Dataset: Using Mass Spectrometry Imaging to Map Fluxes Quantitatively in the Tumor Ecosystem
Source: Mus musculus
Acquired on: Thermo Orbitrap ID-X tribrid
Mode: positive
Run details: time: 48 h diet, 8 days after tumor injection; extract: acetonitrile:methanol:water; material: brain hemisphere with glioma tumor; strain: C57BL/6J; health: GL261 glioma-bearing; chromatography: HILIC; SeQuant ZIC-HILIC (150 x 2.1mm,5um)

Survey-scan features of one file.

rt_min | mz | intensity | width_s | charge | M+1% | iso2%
0.68 | 339.289 | 3.4e4 | 7 | - | - | -
0.68 | 815.563 | 3.1e4 | 7 | - | - | -
0.68 | 380.337 | 5.1e3 | 7 | - | - | -
0.73 | 859.531 | 5.4e4 | 10 | - | - | -
0.73 | 502.316 | 4.2e4 | 10 | - | - | -
0.76 | 728.559 | 6.7e4 | 12 | - | - | -
0.76 | 488.395 | 6.4e4 | 8 | - | - | -
0.76 | 203.128 | 6.4e4 | 15 | - | - | -
0.76 | 84.397 | 5.6e4 | 12 | - | - | -
0.76 | 762.506 | 4.8e4 | 10 | - | - | -
0.76 | 536.165 | 4.5e4 | 7 | - | - | -
0.79 | 678.507 | 6.1e4 | 12 | - | - | -
0.79 | 778.539 | 6.1e4 | 17 | - | - | -
0.79 | 532.384 | 5.2e4 | 17 | - | - | -
0.79 | 797.624 | 5.1e4 | 10 | - | - | -
0.79 | 195.642 | 3.9e4 | 15 | - | - | -
0.79 | 184.070 | 3.9e4 | 13 | - | - | -
0.79 | 203.085 | 2.4e4 | 29 | - | - | -
0.81 | 754.539 | 6.7e4 | 19 | 1 | 42 | -
0.81 | 772.585 | 6.6e4 | 10 | 1 | 57 | -
0.81 | 488.358 | 5.6e4 | 12 | - | - | -
0.81 | 361.273 | 4.9e4 | 17 | - | - | -
0.81 | 392.228 | 4.8e4 | 12 | - | - | -
0.81 | 190.396 | 4.4e4 | 13 | - | - | -
0.81 | 468.389 | 3.9e4 | 13 | - | - | -
0.81 | 733.538 | 3.8e4 | 10 | - | - | -
0.81 | 748.586 | 3.1e4 | 13 | - | - | -
0.81 | 485.290 | 3.0e4 | 15 | - | - | -
0.84 | 348.202 | 6.2e4 | 12 | - | - | -
0.84 | 81.730 | 5.8e4 | 10 | - | - | -
0.84 | 791.625 | 5.7e4 | 13 | - | - | -
0.84 | 114.066 | 4.8e4 | 21 | - | - | -
0.84 | 444.332 | 4.5e4 | 12 | - | - | -
0.84 | 304.175 | 4.1e4 | 10 | - | - | -
0.84 | 119.084 | 3.8e4 | 15 | - | - | -
0.84 | 81.506 | 3.8e4 | 8 | - | - | -
0.84 | 184.073 | 3.5e4 | 10 | - | - | -
0.84 | 80.049 | 3.5e4 | 26 | - | - | -
0.84 | 583.324 | 3.5e4 | 8 | - | - | -
0.84 | 185.117 | 2.9e4 | 19 | - | - | -
0.84 | 86.953 | 2.7e4 | 12 | - | - | -
0.87 | 701.559 | 5.2e4 | 15 | - | - | -
0.87 | 554.287 | 3.4e4 | 7 | - | - | -
0.87 | 171.112 | 3.3e4 | 8 | - | - | -
0.87 | 139.112 | 3.0e4 | 22 | - | - | -
0.87 | 400.306 | 2.8e4 | 8 | - | - | -
0.90 | 300.326 | 6.6e4 | 12 | - | - | -
0.90 | 173.081 | 6.5e4 | 7 | - | - | -
0.90 | 118.065 | 6.3e4 | 10 | - | - | -
0.90 | 564.359 | 5.9e4 | 10 | - | - | -
0.90 | 291.216 | 5.7e4 | 7 | - | - | -
0.90 | 296.258 | 5.3e4 | 10 | - | - | -
0.90 | 229.143 | 5.3e4 | 14 | - | - | -
0.90 | 97.065 | 5.0e4 | 9 | - | - | -
0.90 | 384.295 | 4.2e4 | 8 | - | - | -
0.90 | 209.153 | 3.8e4 | 12 | - | - | -
0.90 | 169.086 | 3.7e4 | 16 | - | - | -
0.90 | 619.163 | 2.7e4 | 17 | - | - | -
0.90 | 315.134 | 2.4e4 | 9 | - | - | -
0.93 | 454.389 | 6.3e4 | 16 | - | - | -
0.93 | 135.080 | 5.8e4 | 12 | - | - | -
0.93 | 476.373 | 5.8e4 | 10 | 1 | 45 | -
0.93 | 450.358 | 5.5e4 | 10 | - | - | -
0.93 | 227.164 | 5.1e4 | 7 | - | - | -
0.93 | 214.180 | 4.8e4 | 9 | - | - | -
0.93 | 235.154 | 4.4e4 | 9 | - | - | -
0.93 | 84.510 | 4.0e4 | 9 | - | - | -
0.93 | 107.085 | 2.5e4 | 12 | - | - | -
0.93 | 181.122 | 2.4e4 | 10 | - | - | -
0.96 | 183.101 | 5.1e4 | 10 | - | - | -
0.96 | 608.385 | 4.8e4 | 9 | - | - | -
0.96 | 704.578 | 4.5e4 | 17 | - | - | -
0.96 | 227.128 | 3.5e4 | 12 | - | - | -
0.96 | 121.101 | 3.3e4 | 10 | - | - | -
0.96 | 336.202 | 3.0e4 | 9 | - | - | -
0.96 | 225.148 | 2.3e4 | 10 | - | - | -
0.96 | 132.056 | 1.9e4 | 10 | - | - | -
0.98 | 175.131 | 6.4e4 | 9 | - | - | -
0.98 | 466.329 | 6.3e4 | 10 | - | - | -
0.98 | 550.387 | 5.3e4 | 12 | - | - | -
0.98 | 732.533 | 4.4e4 | 7 | - | - | -
0.98 | 550.628 | 2.2e4 | 16 | - | - | -
1.01 | 104.037 | 6.4e4 | 12 | - | - | -
1.01 | 444.368 | 5.1e4 | 7 | - | - | -
1.01 | 155.106 | 5.0e4 | 10 | - | - | -
1.01 | 482.360 | 4.8e4 | 10 | - | - | -
1.01 | 510.355 | 4.7e4 | 10 | - | - | -
1.01 | 508.376 | 4.3e4 | 10 | - | - | -
1.01 | 399.358 | 4.2e4 | 10 | - | - | -
1.01 | 173.117 | 3.8e4 | 9 | - | - | -
1.01 | 300.290 | 3.3e4 | 10 | - | - | -
1.01 | 93.040 | 3.3e4 | 18 | - | - | -
1.01 | 290.284 | 2.9e4 | 12 | - | - | -
1.01 | 171.149 | 1.7e4 | 10 | - | - | -
1.04 | 105.045 | 5.5e4 | 9 | - | - | -
1.04 | 416.337 | 5.3e4 | 7 | - | - | -
1.04 | 468.309 | 5.1e4 | 7 | - | - | -
1.04 | 103.075 | 3.0e4 | 14 | - | - | -
1.04 | 158.117 | 2.1e4 | 5 | - | - | -
1.04 | 133.063 | 1.2e4 | 18 | - | - | -
1.07 | 138.091 | 6.7e4 | 7 | - | - | -
1.07 | 111.044 | 3.4e4 | 7 | - | - | -
1.07 | 202.180 | 2.4e4 | 14 | - | - | -
1.07 | 194.083 | 1.7e4 | 11 | - | - | -
1.10 | 616.177 | 3.6e4 | 11 | 1 | 45 | -
1.10 | 130.159 | 3.1e4 | 24 | - | - | -
1.10 | 86.060 | 1.7e4 | 13 | - | - | -
1.10 | 132.102 | 1.4e4 | 7 | - | - | -
1.13 | 80.049 | 6.4e4 | 9 | - | - | -
1.13 | 123.964 | 3.9e4 | 7 | - | - | -
1.13 | 146.979 | 3.0e4 | 11 | - | - | -
1.13 | 127.071 | 2.3e4 | 13 | - | - | -
1.13 | 88.112 | 1.4e4 | 16 | - | - | -
1.16 | 172.116 | 1.9e4 | 7 | - | - | -
1.16 | 234.077 | 1.9e4 | 15 | - | - | -
1.16 | 203.085 | 1.7e4 | 42 | - | - | -
1.16 | 166.107 | 1.5e4 | 7 | - | - | -
1.16 | 858.525 | 1.1e4 | 21 | - | - | -
1.16 | 210.133 | 9.8e3 | 11 | - | - | -
1.16 | 72.081 | 9.7e3 | 7 | - | - | -
1.16 | 134.081 | 9.3e3 | 17 | - | - | -
1.16 | 198.128 | 9.2e3 | 15 | - | - | -
1.16 | 834.528 | 7.7e3 | 21 | - | - | -
1.16 | 770.560 | 5.8e3 | 26 | - | - | -
1.19 | 112.051 | 1.9e4 | 9 | - | - | -
1.19 | 130.086 | 1.8e4 | 11 | - | - | -
1.19 | 839.564 | 1.7e4 | 11 | - | - | -
1.19 | 132.102 | 1.7e4 | 11 | - | - | -
1.19 | 428.381 | 1.7e4 | 13 | - | - | -
1.19 | 83.060 | 1.3e4 | 23 | - | - | -
1.19 | 876.559 | 1.2e4 | 15 | - | - | -
1.19 | 884.545 | 1.1e4 | 23 | 1 | 71 | -
1.19 | 138.091 | 1.1e4 | 17 | - | - | -
1.19 | 720.554 | 1.1e4 | 17 | - | - | -
1.19 | 860.616 | 9.0e3 | 13 | - | - | -
1.19 | 84.285 | 6.8e3 | 17 | - | - | -
1.19 | 276.144 | 6.8e3 | 13 | - | - | -
1.19 | 485.431 | 6.5e3 | 13 | - | - | -
1.19 | 308.091 | 6.4e3 | 7 | - | - | -
1.19 | 783.541 | 5.4e3 | 9 | - | - | -
1.19 | 108.068 | 5.2e3 | 17 | - | - | -
1.22 | 218.139 | 1.6e4 | 17 | - | - | -
1.22 | 123.050 | 1.5e4 | 8 | - | - | -
1.22 | 145.133 | 1.2e4 | 9 | - | - | -
1.22 | 728.559 | 9.4e3 | 21 | 1 | 70 | -
1.22 | 815.634 | 7.0e3 | 27 | - | - | -
1.22 | 878.568 | 6.7e3 | 11 | - | - | -
1.22 | 131.118 | 6.3e3 | 21 | - | - | -
1.22 | 110.060 | 5.3e3 | 11 | - | - | -
1.22 | 97.076 | 4.4e3 | 30 | - | - | -
1.22 | 109.076 | 4.0e3 | 13 | - | - | -
1.25 | 202.180 | 1.9e4 | 8 | - | - | -
1.25 | 831.572 | 1.0e4 | 9 | - | - | -
1.25 | 163.133 | 7.6e3 | 17 | - | - | -
1.25 | 323.277 | 6.6e3 | 40 | - | - | -
1.25 | 742.537 | 5.3e3 | 21 | - | - | -
1.25 | 152.082 | 4.8e3 | 21 | - | - | -
1.29 | 119.060 | 2.8e4 | 11 | - | - | -
1.29 | 96.044 | 2.7e4 | 13 | - | - | -
1.29 | 172.133 | 1.4e4 | 9 | - | - | -
1.29 | 537.260 | 1.2e4 | 21 | - | - | -
1.29 | 859.529 | 5.8e3 | 15 | - | - | -
1.32 | 124.057 | 5.4e4 | 15 | - | - | -
1.32 | 153.066 | 1.5e4 | 17 | - | - | -
1.32 | 790.559 | 1.2e4 | 28 | - | - | -
1.32 | 733.612 | 7.0e3 | 31 | - | - | -
1.32 | 365.207 | 5.0e3 | 63 | - | - | -
1.32 | 87.400 | 4.8e3 | 17 | - | - | -
1.38 | 202.180 | 1.3e4 | 19 | - | - | -
1.38 | 428.381 | 6.5e3 | 13 | - | - | -
1.38 | 107.060 | 5.5e3 | 25 | - | - | -
1.44 | 81.044 | 5.2e4 | 15 | 1 | 10 | -
1.44 | 122.095 | 3.3e4 | 8 | - | - | -
1.44 | 119.060 | 1.9e4 | 13 | - | - | -
1.44 | 124.052 | 1.7e4 | 11 | - | - | -
1.44 | 92.032 | 7.9e3 | 11 | - | - | -
1.44 | 403.232 | 7.6e3 | 19 | - | - | -
1.44 | 206.154 | 5.6e3 | 25 | - | - | -
1.44 | 193.133 | 3.8e3 | 52 | - | - | -
1.44 | 745.594 | 3.7e3 | 13 | - | - | -
1.44 | 166.122 | 3.5e3 | 15 | - | - | -
1.44 | 344.228 | 2.9e3 | 15 | - | - | -
1.44 | 105.070 | 2.9e3 | 8 | - | - | -
1.48 | 88.112 | 1.3e4 | 30 | - | - | -
1.48 | 168.123 | 7.0e3 | 10 | - | - | -
1.48 | 813.617 | 5.1e3 | 17 | - | - | -
1.48 | 551.632 | 4.9e3 | 13 | - | - | -
1.48 | 383.217 | 3.6e3 | 13 | - | - | -
1.48 | 190.067 | 2.2e3 | 11 | - | - | -
1.51 | 133.086 | 1.9e4 | 17 | - | - | -
1.51 | 106.053 | 1.5e4 | 15 | - | - | -
1.51 | 90.091 | 1.2e4 | 23 | - | - | -
1.51 | 90.021 | 8.7e3 | 23 | - | - | -
1.51 | 80.045 | 8.0e3 | 30 | - | - | -
1.51 | 305.303 | 7.1e3 | 8 | - | - | -
1.51 | 121.966 | 6.8e3 | 11 | - | - | -
1.54 | 322.274 | 2.2e4 | 47 | - | - | -
1.54 | 145.134 | 1.2e4 | 38 | - | - | -
1.54 | 74.096 | 9.3e3 | 17 | - | - | -
1.54 | 106.048 | 3.7e3 | 21 | - | - | -
1.54 | 113.071 | 3.2e3 | 13 | - | - | -
1.57 | 138.091 | 3.3e4 | 13 | - | - | -
1.57 | 130.086 | 1.9e4 | 17 | - | - | -
1.57 | 132.056 | 1.5e4 | 10 | - | - | -
1.57 | 121.086 | 1.3e4 | 39 | - | - | -
1.57 | 108.080 | 4.8e3 | 17 | - | - | -
1.57 | 90.055 | 4.4e3 | 19 | - | - | -
1.57 | 150.091 | 3.7e3 | 8 | - | - | -
1.60 | 100.076 | 2.1e4 | 8 | - | - | -
1.60 | 116.143 | 1.6e4 | 25 | - | - | -
1.60 | 199.180 | 7.5e3 | 32 | - | - | -
1.60 | 80.024 | 5.2e3 | 25 | - | - | -
1.60 | 222.148 | 5.2e3 | 17 | - | - | -
1.64 | 228.268 | 8.2e3 | 8 | - | - | -
1.64 | 524.358 | 8.2e3 | 8 | - | - | -
1.64 | 116.070 | 6.8e3 | 21 | - | - | -
1.64 | 192.138 | 5.1e3 | 34 | - | - | -
1.64 | 244.191 | 3.8e3 | 21 | - | - | -
1.64 | 77.014 | 3.2e3 | 47 | - | - | -
1.64 | 476.306 | 2.4e3 | 11 | - | - | -
1.64 | 121.040 | 2.4e3 | 15 | - | - | -
1.67 | 130.159 | 3.4e4 | 32 | 1 | 10 | -
1.67 | 276.269 | 3.0e4 | 17 | 1 | 20 | -
1.67 | 108.081 | 1.7e4 | 8 | - | - | -
1.67 | 79.021 | 1.6e4 | 12 | - | - | -
1.67 | 74.096 | 9.6e3 | 21 | - | - | -
1.67 | 83.060 | 9.2e3 | 15 | - | - | -
1.67 | 536.165 | 8.9e3 | 25 | - | - | -
1.67 | 424.342 | 7.9e3 | 13 | - | - | -
1.67 | 171.149 | 6.8e3 | 19 | - | - | -
1.67 | 652.570 | 6.1e3 | 13 | - | - | -
1.67 | 583.324 | 6.0e3 | 29 | - | - | -
1.67 | 429.376 | 5.2e3 | 19 | - | - | -
1.67 | 106.048 | 5.0e3 | 12 | - | - | -
1.67 | 702.543 | 4.8e3 | 21 | - | - | -
1.67 | 546.354 | 4.5e3 | 10 | - | - | -
1.67 | 106.065 | 3.7e3 | 15 | - | - | -
1.67 | 198.149 | 3.3e3 | 17 | - | - | -
1.67 | 279.093 | 3.1e3 | 17 | - | - | -
1.67 | 120.065 | 3.1e3 | 19 | - | - | -
1.70 | 138.091 | 5.0e4 | 10 | 1 | 11 | -
1.70 | 443.233 | 3.3e4 | 23 | 1 | 37 | -
1.70 | 146.980 | 3.1e4 | 23 | - | - | -
1.70 | 544.340 | 2.8e4 | 17 | 1 | 45 | -
1.70 | 466.329 | 1.8e4 | 15 | - | - | -
1.70 | 568.340 | 1.7e4 | 23 | - | - | -
1.70 | 132.056 | 1.4e4 | 13 | - | - | -
1.70 | 121.966 | 1.3e4 | 19 | - | - | -
1.70 | 133.063 | 1.2e4 | 34 | - | - | -
1.70 | 150.091 | 1.1e4 | 13 | - | - | -
1.70 | 199.180 | 9.7e3 | 15 | - | - | -
1.70 | 103.075 | 9.3e3 | 23 | - | - | -
1.70 | 222.149 | 8.6e3 | 8 | - | - | -
1.70 | 90.055 | 7.6e3 | 8 | - | - | -
1.70 | 206.154 | 7.5e3 | 17 | - | - | -
1.70 | 86.060 | 6.6e3 | 19 | - | - | -
1.70 | 111.055 | 6.2e3 | 15 | - | - | -
1.70 | 570.283 | 4.8e3 | 21 | - | - | -
1.70 | 550.386 | 4.6e3 | 17 | - | - | -
1.70 | 468.389 | 4.0e3 | 21 | - | - | -
1.70 | 174.127 | 3.8e3 | 15 | - | - | -
1.70 | 136.076 | 3.5e3 | 11 | - | - | -
1.70 | 272.258 | 3.2e3 | 17 | - | - | -
1.73 | 130.086 | 6.5e4 | 10 | 1 | 10 | -
1.73 | 526.293 | 4.1e4 | 15 | 1 | 45 | -
1.73 | 464.314 | 2.0e4 | 15 | - | - | -
1.73 | 127.073 | 1.4e4 | 17 | - | - | -
1.73 | 244.227 | 9.5e3 | 17 | - | - | -
1.73 | 453.343 | 8.1e3 | 13 | - | - | -
1.73 | 156.057 | 7.7e3 | 11 | - | - | -
1.73 | 94.065 | 5.7e3 | 11 | - | - | -
1.73 | 124.086 | 5.6e3 | 8 | - | - | -
1.73 | 576.411 | 5.5e3 | 21 | - | - | -
1.73 | 115.069 | 4.2e3 | 11 | - | - | -
1.73 | 288.289 | 4.1e3 | 15 | - | - | -
1.76 | 665.583 | 5.3e4 | 19 | 1 | 42 | 11
1.76 | 480.309 | 4.1e4 | 15 | 1 | 27 | -
1.76 | 100.076 | 3.9e4 | 11 | - | - | -
1.76 | 502.293 | 3.0e4 | 15 | 1 | 29 | -
1.76 | 282.279 | 2.6e4 | 13 | 1 | 25 | -
1.76 | 520.340 | 2.4e4 | 13 | 1 | 31 | -
1.76 | 438.298 | 2.3e4 | 13 | 1 | 29 | -
1.76 | 398.327 | 2.2e4 | 15 | - | - | -
1.76 | 228.269 | 1.6e4 | 13 | - | - | -
1.76 | 691.598 | 1.4e4 | 21 | 1 | 43 | -
1.76 | 651.567 | 1.3e4 | 19 | - | - | -
1.76 | 123.098 | 1.3e4 | 17 | - | - | -
1.76 | 118.086 | 1.1e4 | 42 | - | - | -
1.76 | 444.332 | 8.5e3 | 27 | - | - | -
1.76 | 107.060 | 6.5e3 | 23 | - | - | -
1.76 | 131.118 | 5.9e3 | 25 | - | - | -
1.76 | 240.142 | 5.1e3 | 35 | - | - | -
1.79 | 300.290 | 4.9e4 | 13 | 1 | 19 | -
1.79 | 344.280 | 4.8e4 | 9 | - | - | -
1.79 | 298.274 | 2.9e4 | 11 | - | - | -
1.79 | 370.295 | 2.5e4 | 9 | - | - | -
1.79 | 430.348 | 2.5e4 | 7 | 2 | 62 | -
1.79 | 494.324 | 2.3e4 | 9 | 1 | 31 | 106
1.79 | 227.175 | 2.2e4 | 13 | - | - | -
1.79 | 280.263 | 2.1e4 | 10 | - | - | -
1.79 | 468.309 | 2.1e4 | 9 | - | - | -
1.79 | 482.361 | 1.9e4 | 11 | - | - | -
1.79 | 393.329 | 1.6e4 | 11 | - | - | -
1.79 | 444.368 | 1.0e4 | 6 | - | - | -
1.79 | 109.076 | 7.8e3 | 19 | - | - | -
1.79 | 343.295 | 7.3e3 | 6 | - | - | -
1.79 | 88.076 | 7.3e3 | 19 | - | - | -
1.79 | 111.055 | 7.0e3 | 9 | - | - | -
1.79 | 106.065 | 7.0e3 | 15 | - | - | -
1.79 | 95.060 | 6.9e3 | 21 | - | - | -
1.79 | 117.032 | 5.6e3 | 30 | - | - | -
1.79 | 228.232 | 5.1e3 | 26 | - | - | -
1.79 | 72.081 | 4.9e3 | 13 | - | - | -
1.79 | 80.037 | 4.8e3 | 28 | - | - | -
1.79 | 139.123 | 4.4e3 | 11 | - | - | -
1.79 | 120.056 | 3.8e3 | 17 | - | - | -
1.79 | 214.099 | 3.2e3 | 34 | - | - | -
1.83 | 119.060 | 6.7e4 | 7 | 1 | 10 | -
1.83 | 270.316 | 5.2e4 | 9 | 1 | 27 | -
1.83 | 636.166 | 4.4e4 | 5 | 1 | 42 | -
1.83 | 210.079 | 4.0e4 | 6 | - | - | -
1.83 | 206.139 | 3.4e4 | 9 | - | - | -
1.83 | 170.116 | 3.2e4 | 7 | - | - | -
1.83 | 246.243 | 2.0e4 | 6 | - | - | -
1.83 | 202.180 | 1.9e4 | 42 | 1 | 22 | -
1.83 | 119.059 | 1.4e4 | 13 | - | - | -
1.83 | 152.071 | 1.1e4 | 19 | - | - | -
1.83 | 228.123 | 1.1e4 | 17 | - | - | -
1.83 | 166.086 | 1.0e4 | 15 | - | - | -
1.83 | 296.135 | 1.0e4 | 9 | - | - | -
1.83 | 284.331 | 9.0e3 | 9 | - | - | -
1.83 | 237.123 | 6.9e3 | 9 | - | - | -
1.83 | 86.096 | 6.3e3 | 32 | - | - | -
1.83 | 248.237 | 3.7e3 | 11 | - | - | -
1.83 | 98.060 | 3.5e3 | 29 | - | - | -
1.86 | 657.235 | 5.5e4 | 5 | - | - | -
1.86 | 173.478 | 5.2e4 | 11 | - | - | -
1.86 | 256.300 | 3.8e4 | 22 | 1 | 19 | -
1.86 | 260.161 | 3.6e4 | 5 | - | - | -
1.86 | 153.064 | 3.4e4 | 9 | - | - | -
1.86 | 150.055 | 3.1e4 | 7 | - | - | -
1.86 | 142.123 | 3.0e4 | 11 | - | - | -
1.86 | 93.045 | 3.0e4 | 7 | - | - | -
1.86 | 310.201 | 2.9e4 | 7 | - | - | -
1.86 | 118.065 | 2.6e4 | 7 | - | - | -
1.86 | 108.044 | 2.4e4 | 7 | - | - | -
1.86 | 116.071 | 2.0e4 | 9 | - | - | -
1.86 | 153.091 | 2.0e4 | 9 | - | - | -
1.86 | 619.164 | 1.8e4 | 13 | - | - | -
1.86 | 83.060 | 1.8e4 | 9 | - | - | -
1.86 | 86.096 | 1.7e4 | 9 | - | - | -
1.86 | 330.227 | 1.7e4 | 5 | - | - | -
1.86 | 152.106 | 1.5e4 | 15 | - | - | -
1.86 | 102.055 | 1.5e4 | 9 | - | - | -
1.86 | 182.048 | 1.4e4 | 5 | - | - | -
1.86 | 583.255 | 1.4e4 | 5 | - | - | -
1.86 | 290.269 | 7.9e3 | 24 | - | - | -
1.86 | 90.021 | 7.8e3 | 17 | - | - | -
1.86 | 110.071 | 7.2e3 | 11 | - | - | -
1.86 | 108.068 | 6.8e3 | 28 | - | - | -
1.86 | 302.305 | 6.8e3 | 9 | - | - | -
1.86 | 180.102 | 6.7e3 | 13 | - | - | -
1.86 | 84.044 | 6.5e3 | 20 | - | - | -
1.86 | 110.060 | 6.0e3 | 21 | - | - | -
1.86 | 124.076 | 5.9e3 | 21 | - | - | -
1.86 | 111.080 | 5.8e3 | 19 | - | - | -
1.86 | 172.097 | 5.7e3 | 22 | - | - | -
1.86 | 184.095 | 5.1e3 | 15 | - | - | -
1.86 | 109.101 | 4.7e3 | 15 | - | - | -
1.89 | 81.044 | 5.2e4 | 43 | - | - | -
1.89 | 242.278 | 3.4e4 | 11 | - | - | -
1.89 | 382.272 | 1.6e4 | 7 | - | - | -
1.89 | 252.109 | 8.7e3 | 24 | - | - | -
1.92 | 191.048 | 6.4e4 | 7 | - | - | -
1.92 | 194.085 | 2.9e4 | 29 | - | - | -
1.92 | 88.112 | 1.2e4 | 13 | - | - | -
1.92 | 89.060 | 9.9e3 | 24 | - | - | -
1.92 | 151.061 | 8.9e3 | 30 | - | - | -
1.92 | 86.060 | 8.3e3 | 7 | - | - | -
1.92 | 87.044 | 6.6e3 | 20 | - | - | -
1.92 | 134.081 | 5.4e3 | 13 | - | - | -
1.95 | 458.472 | 2.1e4 | 16 | 1 | 36 | -
1.95 | 153.110 | 7.8e3 | 7 | - | - | -
1.95 | 838.562 | 4.1e3 | 13 | - | - | -
1.95 | 113.071 | 4.1e3 | 31 | - | - | -
1.95 | 284.294 | 3.1e3 | 11 | - | - | -
1.95 | 118.122 | 3.0e3 | 11 | - | - | -
1.98 | 242.100 | 4.9e4 | 11 | 1 | 9 | -
1.98 | 90.055 | 1.9e4 | 9 | - | - | -
1.98 | 106.053 | 1.7e4 | 22 | - | - | -
1.98 | 121.966 | 1.1e4 | 7 | - | - | -
1.98 | 107.060 | 7.8e3 | 15 | - | - | -
1.98 | 103.075 | 7.1e3 | 15 | - | - | -
1.98 | 659.484 | 6.6e3 | 18 | 1 | 47 | -
1.98 | 221.115 | 5.5e3 | 7 | - | - | -
1.98 | 181.064 | 4.6e3 | 7 | - | - | -
1.98 | 402.069 | 4.6e3 | 9 | - | - | -
1.98 | 117.032 | 4.5e3 | 22 | - | - | -
1.98 | 126.055 | 4.4e3 | 18 | - | - | -
2.01 | 184.097 | 4.1e4 | 13 | 1 | 10 | -
